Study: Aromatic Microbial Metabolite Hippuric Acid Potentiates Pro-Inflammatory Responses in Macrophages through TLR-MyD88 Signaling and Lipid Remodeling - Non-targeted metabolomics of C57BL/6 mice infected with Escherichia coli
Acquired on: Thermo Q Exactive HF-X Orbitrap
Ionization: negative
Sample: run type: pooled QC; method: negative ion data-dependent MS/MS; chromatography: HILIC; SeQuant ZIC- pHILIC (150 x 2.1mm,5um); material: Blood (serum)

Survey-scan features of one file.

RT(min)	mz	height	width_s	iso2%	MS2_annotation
0.10	93.0345	7.2e6	4	-
0.17	93.0346	7.2e6	4	-
0.23	94.9806	1.1e7	4	-
0.24	93.0345	6.9e6	6	-
0.27	93.0345	7.1e6	22	-
0.32	166.0543	7.8e6	10	-
0.42	94.9806	1.0e7	11	-
0.45	94.9806	1.0e7	5	-
0.51	94.9806	1.0e7	4	-
0.59	166.0543	8.0e6	16	-
0.59	93.0345	7.4e6	4	-
0.62	94.9806	1.1e7	4	-
0.65	93.0345	7.6e6	7	-
0.75	116.9285	1.1e7	7	-
0.77	93.0346	7.6e6	9	-
0.80	94.9806	1.1e7	9	-
0.84	116.9285	1.5e7	7	-
0.89	94.9807	1.1e7	4	-
0.93	166.0543	8.1e6	5	-
0.94	93.0346	7.8e6	17	-
0.96	94.9806	1.1e7	5	-
0.97	116.9285	2.3e7	10	-
0.99	94.9806	1.1e7	4	-
1.06	116.9285	2.6e7	4	-
1.10	116.9286	2.8e7	4	-
1.10	94.9806	1.2e7	12	-
1.12	166.0543	7.5e6	10	-
1.13	116.9285	2.9e7	5	-
1.13	93.0346	7.7e6	23	-
1.24	116.9285	2.7e7	3	-
1.26	265.1481	7.7e6	6	-
1.27	309.2801	1.3e7	9	-
1.29	327.2332	1.4e8	8	3	C22H31O2-
1.29	301.2175	1.7e7	8	-
1.29	307.2645	9.7e6	7	-
1.30	281.2487	9.2e8	8	1
1.30	279.2333	7.5e8	8	2
1.30	283.2642	2.4e8	8	2
1.30	303.2332	6.6e7	8	2
1.30	329.2488	1.5e7	7	-
1.30	305.2488	1.4e7	8	-
1.30	343.2281	1.1e7	7	-
1.30	70.3135	7.6e6	8	-
1.31	255.2332	8.8e8	8	1
1.31	253.2177	2.3e8	7	3
1.31	277.2178	7.2e7	7	8
1.31	319.2281	4.1e7	7	2	FA 20:4;O, C20H32O3 [M-H]-
1.31	269.2489	1.3e7	8	-
1.31	267.2332	1.2e7	8	-
1.31	223.1706	8.7e6	7	-
1.31	70.3130	8.2e6	7	-
1.31	317.2125	7.1e6	7	-
1.33	227.2019	8.8e7	7	1
1.33	241.2176	1.2e7	7	-
1.33	241.1812	1.1e7	6	-	C14H25O3-
1.33	277.1813	1.1e7	6	-	C17H25O3-
1.33	251.2021	9.2e6	9	20
1.33	239.1656	7.0e6	6	-
1.34	225.1863	2.1e7	7	-
1.35	199.1705	1.7e7	7	-
1.37	223.0286	8.7e6	4	12
1.38	695.4294	4.0e7	7	10	Antioxidant 697, C40H60N2O8 [M-H]-
1.40	165.0409	1.5e7	7	-
1.40	239.0599	1.1e7	18	11
1.42	157.1234	1.9e7	13	-
1.43	143.1077	7.1e6	17	-
1.45	498.2902	7.6e6	14	4
1.45	93.0346	7.0e6	4	-
1.46	91.0221	7.0e6	9	-
1.52	253.2176	6.9e7	7	-
1.54	223.0285	6.8e6	12	-
1.57	165.0408	1.4e7	10	-
1.59	116.9285	2.4e7	23	-
1.59	91.0221	6.8e6	10	-
1.63	157.1233	1.0e7	15	-
1.64	116.9285	2.5e7	24	-
1.64	187.0071	2.3e7	17	-
1.64	93.0345	7.6e6	11	-
1.68	172.9914	2.4e7	19	4	C6H6O4S [M-H]-
1.74	165.0408	1.1e7	10	-
1.76	524.2788	9.4e6	20	6	LPE 22:6, C27H44NO7P [M-H]-
1.76	500.2789	7.6e6	19	-
1.77	93.0345	7.7e6	12	-
1.78	514.2849	5.1e7	18	5
1.78	129.0557	1.8e7	15	-
1.78	628.3268	1.2e7	19	-
1.78	463.2836	6.9e6	19	4	C23H44O7P-
1.80	188.9864	7.1e6	12	-	C6H5O5S-
1.82	584.3579	3.2e7	18	6
1.82	437.2676	2.2e7	17	3
1.82	604.3268	1.3e7	17	-
1.82	476.2787	7.2e6	18	4	LPE 18:2, C23H44NO7P [M-H]-
1.83	433.2364	4.0e7	14	-	C21H38O7P-
1.83	582.3426	1.8e7	17	-
1.83	459.2523	1.3e7	14	-
1.83	457.2367	6.8e6	18	-	C23H38O7P-
1.84	580.3266	6.0e7	15	-
1.84	518.3258	1.1e7	14	-
1.88	435.2519	3.5e7	14	3
1.90	556.3263	9.5e7	12	5
1.90	409.2364	6.5e7	12	3	C19H38O7P-
1.90	494.3259	1.8e7	12	4	C24H49NO7P-
1.90	464.2786	9.1e6	12	3	C22H43NO7P-
1.91	172.0980	9.4e6	7	-
1.91	187.0071	8.7e6	6	-
1.92	115.0400	1.3e7	4	-
1.92	94.9806	1.2e7	48	-
1.94	407.2807	3.7e7	5	3
1.94	158.0822	8.0e6	3	-	C7H12NO3-
1.94	93.0346	7.8e6	6	-
1.94	101.0608	7.4e6	19	-
1.95	117.0557	1.9e7	2	-
1.95	87.0451	8.0e6	7	-
1.96	184.0711	3.4e7	3	-
1.96	91.0221	1.0e7	8	-
1.96	149.0009	8.9e6	2	-
1.96	178.0510	8.4e6	3	-
2.00	75.0087	1.6e7	3	-
2.00	166.0543	9.3e6	8	4
2.06	75.0087	1.7e8	3	-
2.06	91.0221	7.0e6	9	-
2.08	94.9806	1.0e7	6	-
2.09	75.0087	2.3e8	3	-
2.11	75.0088	2.7e8	3	-
2.15	75.0087	3.8e8	4	-
2.16	172.9914	7.0e6	17	-	C6H6O4S [M-H]-
2.16	134.8946	6.9e6	13	-
2.19	75.0088	4.5e8	4	-
2.22	75.0087	4.2e8	5	1
2.25	116.9285	6.4e7	19	-
2.25	76.0120	1.2e7	24	-
2.25	117.9286	6.9e6	6	-
2.26	75.0087	4.6e8	4	1
2.30	75.0087	4.2e8	3	-
2.33	75.0087	4.1e8	4	-
2.33	116.9285	5.8e7	6	-
2.33	94.9806	9.6e6	14	-
2.37	75.0087	4.1e8	3	-
2.40	75.0087	3.9e8	3	-
2.40	116.9285	5.9e7	3	-
2.41	117.9286	6.8e6	8	-
2.44	91.0221	8.2e6	4	-
2.47	75.0087	4.1e8	12	-
2.48	76.0121	8.5e6	3	-
2.50	91.0221	8.6e6	7	-
2.51	282.2521	9.4e6	34	-
2.51	280.2365	7.6e6	32	-
2.56	93.0346	1.0e7	5	-
2.58	116.9286	5.9e7	3	-
2.58	91.0221	8.8e6	8	-
2.58	76.0121	8.2e6	16	-
2.59	75.0087	3.3e8	3	-
2.59	283.2644	1.5e7	13	-
2.61	281.2488	4.5e7	7	-
2.62	255.2332	4.7e7	7	-
2.62	184.0711	8.4e6	4	-
2.63	116.9285	6.2e7	7	-
2.63	253.2176	1.1e7	18	-
2.68	126.0609	1.6e7	6	-
2.68	184.0712	1.3e7	3	-
2.70	75.0087	2.7e8	13	-
2.70	116.9285	6.5e7	12	-
2.71	93.0346	1.2e7	13	-
2.71	134.8947	7.8e6	13	-
2.73	584.3581	1.0e7	40	6
2.74	126.0609	4.7e7	4	-
2.74	121.0295	9.6e6	16	-
2.74	178.0510	8.3e6	5	-	C9H8NO3-
2.75	91.0221	8.1e6	8	-
2.75	134.8946	7.9e6	4	-
2.75	117.9287	7.3e6	13	-
2.77	556.3265	3.4e7	19	5
2.77	514.2850	1.7e7	17	5
2.77	433.2365	1.6e7	18	-	C21H39O7P [M-H]-
2.77	435.2520	1.3e7	20	-
2.77	192.0667	1.1e7	9	-
2.77	112.9856	8.3e6	21	-
2.77	437.2678	7.9e6	21	-
2.78	126.0609	8.6e7	3	-
2.78	409.2365	2.4e7	19	2	C19H38O7P-
2.78	580.3267	2.1e7	21	-
2.78	121.0295	1.5e7	3	-
2.78	103.0398	1.2e7	3	-
2.79	184.0711	3.8e8	4	1
2.79	178.0510	8.9e7	3	-	C9H8NO3-
2.79	126.0608	8.5e7	2	-
2.79	117.0557	1.8e7	10	-
2.79	140.0813	1.7e7	3	-
2.79	183.0678	1.6e7	3	-
2.81	407.2807	6.0e7	4	3
2.81	144.0666	3.7e7	3	-
2.81	251.1291	2.8e7	4	-	C14H19O4-
2.81	87.0451	2.2e7	4	-
2.81	264.1372	9.5e6	4	-	C11H23NO4P-
2.81	393.2651	9.1e6	4	-
2.81	121.0407	8.6e6	3	-
2.81	85.0295	8.1e6	4	-
2.82	103.0401	3.6e8	3	-
2.82	212.0024	3.2e8	3	4	Indoxyl sulfate, C8H7NO4S [M-H]-
2.82	202.0511	6.0e7	3	-
2.82	188.0718	3.7e7	3	-	C11H10NO2-
2.82	245.0933	2.0e7	3	-	N-Acetyltryptophan, C13H14N2O3 [M-H]-
2.82	142.0509	1.4e7	3	22	C6H8NO3-
2.83	87.0087	3.1e7	2	-
2.83	221.0745	1.1e7	3	-
2.84	75.0088	1.8e8	3	-
2.84	125.0356	2.3e7	5	2
2.85	75.0088	1.8e8	6	-
2.86	151.0513	8.2e6	5	-
2.88	75.0088	1.6e8	6	-
2.89	87.0088	2.4e8	5	1
2.89	116.9286	3.3e7	6	-
2.92	116.9286	3.3e7	2	-
2.93	87.0088	2.2e8	8	-
2.96	75.0087	1.5e8	4	-
2.96	116.9285	3.8e7	5	-
2.96	93.0346	8.4e6	13	-
2.98	204.0667	1.7e7	5	-
2.99	75.0087	1.4e8	6	-
2.99	91.0221	7.4e6	14	-
3.03	94.9806	1.4e7	3	-
3.06	75.0088	1.2e8	4	-
3.06	116.9285	4.2e7	7	-
3.06	91.0221	7.5e6	16	-
3.09	116.9285	4.1e7	4	-
3.12	75.0088	1.1e8	4	-
3.16	75.0088	9.7e7	3	-
3.16	87.0088	2.4e7	6	-
3.19	103.0401	5.9e7	3	-
3.21	75.0087	9.2e7	9	-
3.21	255.2332	7.6e6	8	-
3.22	116.9285	4.5e7	9	-
3.22	218.1035	9.8e6	4	-
3.23	93.0346	8.3e6	12	-
3.25	111.0200	9.5e6	4	-
3.26	89.0244	1.3e7	4	-
3.29	103.0400	1.5e8	3	-
3.29	116.9285	4.5e7	7	-
3.29	218.1035	1.3e7	4	1
3.29	212.0024	7.0e6	4	-	Indoxyl sulfate, C8H7NO4S [M-H]-
3.31	89.0244	5.9e7	3	-
3.31	111.0200	1.7e7	3	-
3.32	103.0401	1.9e8	6	-
3.32	89.0245	8.9e7	3	-
3.32	75.0088	7.1e7	4	-
3.32	166.0180	1.1e7	12	-
3.33	103.0400	1.7e8	3	-
3.33	89.0244	1.4e8	4	5
3.36	89.0244	2.7e8	2	2
3.36	116.9285	4.3e7	9	-
3.36	111.0200	1.8e7	4	-
3.38	89.0244	3.5e8	3	2
3.38	94.9806	1.4e7	6	-
3.40	89.0244	5.4e8	3	-
3.40	103.0401	1.9e8	3	1
3.40	75.0088	5.7e7	4	-
3.40	201.0577	8.7e6	4	-
3.43	89.0245	7.2e8	2	1
3.43	103.0401	1.9e8	13	1
3.43	87.0089	1.4e7	7	-
3.46	75.0088	5.8e7	8	-
3.47	89.0244	1.3e9	5	1
3.47	94.9806	1.3e7	23	-
3.49	89.0244	1.3e9	2	-
3.52	89.0244	1.4e9	3	-
3.53	186.0456	1.0e7	8	-
3.55	75.0088	3.3e7	6	-
3.58	89.0244	1.9e9	5	-
3.62	89.0244	2.2e9	2	-
3.65	89.2692	8.0e6	10	-
3.66	89.0243	2.5e9	4	-
3.67	75.0087	1.5e7	6	-
3.68	87.0088	1.8e7	6	-
3.70	89.0243	2.6e9	4	-
3.70	186.0455	2.0e7	15	-
3.71	90.0276	9.5e7	6	1
3.73	90.0276	1.0e8	5	-
3.73	187.0419	7.9e7	19	-
3.74	89.0243	2.5e9	4	1
3.74	89.2694	1.0e7	7	-
3.74	88.7803	1.0e7	9	-
3.78	89.0244	1.9e9	11	-
3.78	116.9284	3.7e7	6	-
3.82	181.0506	1.7e7	7	-
3.85	103.0400	4.9e7	3	-
3.89	103.0400	4.9e7	5	-
3.89	116.9285	4.6e7	7	-
3.90	75.0088	9.7e6	11	-
3.90	166.0543	7.9e6	66	-
3.93	116.9286	4.5e7	5	-
3.96	90.0277	1.6e7	8	-
3.97	116.9285	4.8e7	8	-
3.97	166.0543	8.5e6	8	-
3.98	93.0345	8.6e6	16	-
4.00	94.9806	1.6e7	15	-
4.07	89.0244	3.4e8	3	-
4.07	94.9806	1.6e7	2	-
4.07	166.0544	8.7e6	6	-
4.10	89.0244	3.3e8	4	-
4.10	116.9285	4.6e7	7	-
4.10	235.0825	1.3e7	19	2	C9H15O7-
4.10	75.0088	8.1e6	17	-
4.11	103.0401	3.1e7	5	-
4.14	89.0245	3.0e8	3	-
4.18	89.0244	3.1e8	5	-
4.18	103.0401	2.7e7	6	-
4.18	255.2332	8.6e6	69	-
4.22	103.0401	2.5e7	10	-	C4H7O3-
4.22	94.9806	1.6e7	16	-
4.25	89.0244	3.0e8	6	-
4.28	166.0543	8.4e6	10	-
4.29	116.9286	4.6e7	4	-
4.31	89.0244	2.9e8	5	-
4.32	91.0400	1.4e7	8	-
4.33	135.0663	6.6e6	4	-
4.36	103.0400	2.3e7	8	-	C4H7O3-
4.36	94.9806	1.7e7	3	-
4.41	187.0420	8.4e7	3	-
4.41	186.0456	2.0e7	3	-
4.41	94.9806	1.7e7	3	-
4.41	166.0543	9.3e6	22	-
4.41	221.0124	9.1e6	8	-
4.42	116.9285	4.9e7	5	-
4.42	91.0400	1.5e7	8	57
4.43	135.0663	2.4e7	6	-
4.48	89.0244	2.5e8	4	-
4.48	116.9285	5.0e7	4	-
4.50	89.0245	2.3e8	5	-
4.50	135.0663	3.5e7	4	-
4.55	89.0245	2.3e8	4	-
4.55	116.9285	5.2e7	5	-
4.55	93.0346	8.8e6	6	-
4.55	234.9917	8.0e6	10	2
4.56	135.0663	3.8e7	7	-
4.56	91.0221	6.8e6	12	-
4.60	89.0245	2.3e8	5	-
4.60	116.9286	5.0e7	5	-
4.62	103.0401	1.9e7	12	-	C4H7O3-
4.63	116.9285	5.2e7	14	-
4.63	94.9806	1.7e7	20	-
4.63	93.0346	8.8e6	8	-
4.65	135.0663	3.1e7	7	-
4.65	128.0353	1.2e7	4	-
4.66	89.0245	2.1e8	5	-
4.72	128.0353	2.2e7	5	-
4.76	116.9285	5.3e7	4	-
4.76	124.9913	8.7e6	5	-
4.76	166.0543	8.2e6	6	-
4.77	89.0244	1.9e8	3	-
4.77	128.0353	2.4e7	10	-
4.80	128.0353	2.4e7	7	-
4.80	91.0221	7.0e6	17	-
4.82	89.0244	1.9e8	8	-
4.82	243.0624	7.4e6	18	-
4.83	124.9913	1.2e7	4	5
4.86	103.0149	1.7e7	6	-
4.87	94.9806	1.7e7	14	-
4.90	124.9913	1.3e7	4	-
4.92	116.9285	6.9e7	11	-
4.92	128.0353	2.0e7	5	-
4.92	103.0149	2.0e7	3	-
4.92	117.9286	8.5e6	22	-
4.94	89.0244	1.5e8	9	-
4.96	103.0149	2.2e7	5	-
4.97	116.9285	7.1e7	10	-
4.99	134.8947	8.1e6	19	-
5.02	103.0150	1.8e7	5	-
5.03	89.0244	8.6e7	4	-
5.07	128.0353	1.9e7	13	-
5.09	94.9806	1.8e7	4	-
5.09	93.0346	8.7e6	24	-
5.10	89.0244	7.2e7	9	-
5.10	166.0543	9.2e6	33	-
5.13	93.0346	8.6e6	3	-
5.13	91.0221	6.8e6	6	-
5.17	128.0353	1.9e7	9	-
5.19	93.0346	8.8e6	10	-
5.23	128.0354	1.8e7	4	-
5.23	91.0221	7.0e6	6	-
5.29	94.9807	1.7e7	3	-
5.29	91.0221	6.9e6	8	-
5.30	89.0244	5.1e7	11	-
5.30	116.9285	4.1e7	4	-
5.35	116.9286	3.7e7	4	-
5.36	166.0543	9.6e6	4	-
5.39	255.2332	6.6e6	99	-
5.40	94.9806	1.8e7	9	-
5.42	93.0346	8.4e6	12	-
5.45	89.0245	3.5e7	11	-
5.46	116.9285	3.6e7	3	-
5.46	94.9807	1.7e7	6	-
5.46	166.0543	9.7e6	9	-
5.48	164.0718	3.9e7	18	-	C9H11NO2 [M-H]-
5.48	91.0221	6.8e6	13	-
5.50	194.9060	9.2e6	42	-
5.52	116.9285	3.7e7	6	-
5.52	94.9806	1.7e7	8	-
5.56	116.9286	3.4e7	4	-
5.57	89.0245	2.6e7	8	-
5.65	116.9285	3.6e7	9	-
